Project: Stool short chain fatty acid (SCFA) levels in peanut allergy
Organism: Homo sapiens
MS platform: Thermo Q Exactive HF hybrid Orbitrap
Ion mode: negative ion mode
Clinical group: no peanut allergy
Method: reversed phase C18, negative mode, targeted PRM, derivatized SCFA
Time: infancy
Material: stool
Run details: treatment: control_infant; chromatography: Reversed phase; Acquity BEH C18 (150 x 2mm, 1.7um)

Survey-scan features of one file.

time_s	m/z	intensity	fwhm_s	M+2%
385	356.074	7.2e3	3	-
385	226.900	5.8e3	9	-
385	378.846	5.6e3	2	-
385	168.948	5.4e3	11	-
385	314.100	8.5e3	3	-
385	254.942	7.0e3	26	-
385	363.889	5.2e3	2	-
385	374.907	1.5e4	68	-
385	390.875	6.7e3	36	-
385	194.966	5.6e3	16	-
385	245.947	5.3e3	6	-
386	199.899	1.3e4	11	-
386	327.974	1.2e4	55	-
386	169.086	6.9e3	40	-
386	298.909	5.2e3	3	-
386	158.014	5.2e3	4	-
386	376.886	5.1e3	2	-
386	283.930	5.1e3	4	-
386	180.929	1.2e4	5	-
386	224.913	1.1e4	33	-
386	339.912	1.0e4	4	-
386	416.847	8.6e3	42	-
386	228.964	6.9e3	21	-
386	190.881	6.5e3	32	-
386	156.894	6.0e3	29	-
386	402.899	5.7e3	3	-
386	171.986	5.4e3	5	-
386	200.919	5.3e3	13	-
386	222.906	5.1e3	5	-
386	212.984	6.2e3	8	-
386	170.833	6.1e3	8	-
386	259.916	5.6e3	13	-
386	210.929	5.3e3	3	-
386	168.920	5.2e3	12	-
386	174.914	2.4e4	7	-
386	235.861	1.6e4	7	-
386	401.883	6.2e3	5	-
386	314.953	5.4e3	4	-
387	264.873	8.0e3	30	-
387	181.017	6.5e3	2	-
387	235.992	1.0e4	2	-
387	261.893	1.0e4	60	-
387	300.920	5.8e3	11	-
388	221.903	1.3e4	60	-
388	273.919	1.1e4	62	-
388	282.880	6.4e3	12	-
388	301.031	6.3e3	29	-
388	361.962	5.2e3	2	-
388	235.990	1.6e4	2	-
388	220.073	9.6e3	4	-
388	168.905	8.2e3	3	-
388	354.896	6.6e3	7	-
388	165.931	6.3e3	6	-
388	481.877	5.5e3	15	-
389	332.051	1.4e4	3	-
389	226.871	7.2e3	30	-
389	294.915	6.7e3	12	-
389	290.972	5.5e3	20	-
390	339.912	7.0e3	2	-
390	235.863	1.3e4	2	-
390	234.762	8.0e3	39	-
390	219.862	5.4e3	4	-
390	168.905	7.0e3	3	-
390	263.890	8.0e3	38	-
390	178.994	5.2e3	6	-
391	355.894	6.0e3	9	-
391	237.908	5.3e3	3	-
391	363.876	5.9e3	6	-
391	240.903	5.2e3	4	-
391	174.997	2.4e4	7	-
391	235.990	1.6e4	4	-
391	164.835	1.2e4	20	-
391	339.911	8.4e3	3	-
391	327.907	7.9e3	15	-
391	260.920	5.9e3	26	-
391	178.904	5.7e3	2	-
391	291.865	5.3e3	5	-
391	298.105	8.0e3	5	-
392	418.847	6.5e3	27	-
392	206.057	2.1e4	3	-
393	344.980	6.6e3	17	-
393	171.986	6.4e3	3	-
393	241.911	5.1e3	5	-
393	174.914	2.2e4	3	-
393	270.949	5.6e3	6	-
393	356.941	6.9e3	20	-
393	475.860	6.0e3	22	-
393	336.041	5.4e3	3	-
393	188.887	5.4e3	5	-
393	235.861	1.5e4	4	-
393	396.882	5.2e3	6	-
394	179.034	7.3e3	13	-
394	212.984	7.2e3	4	-
394	377.858	6.4e3	11	-
394	321.943	8.5e3	40	-
394	225.916	6.9e3	23	-
394	189.870	5.5e3	6	-
394	414.890	5.4e3	3	-
394	159.886	1.3e4	61	-
394	291.865	5.7e3	4	-
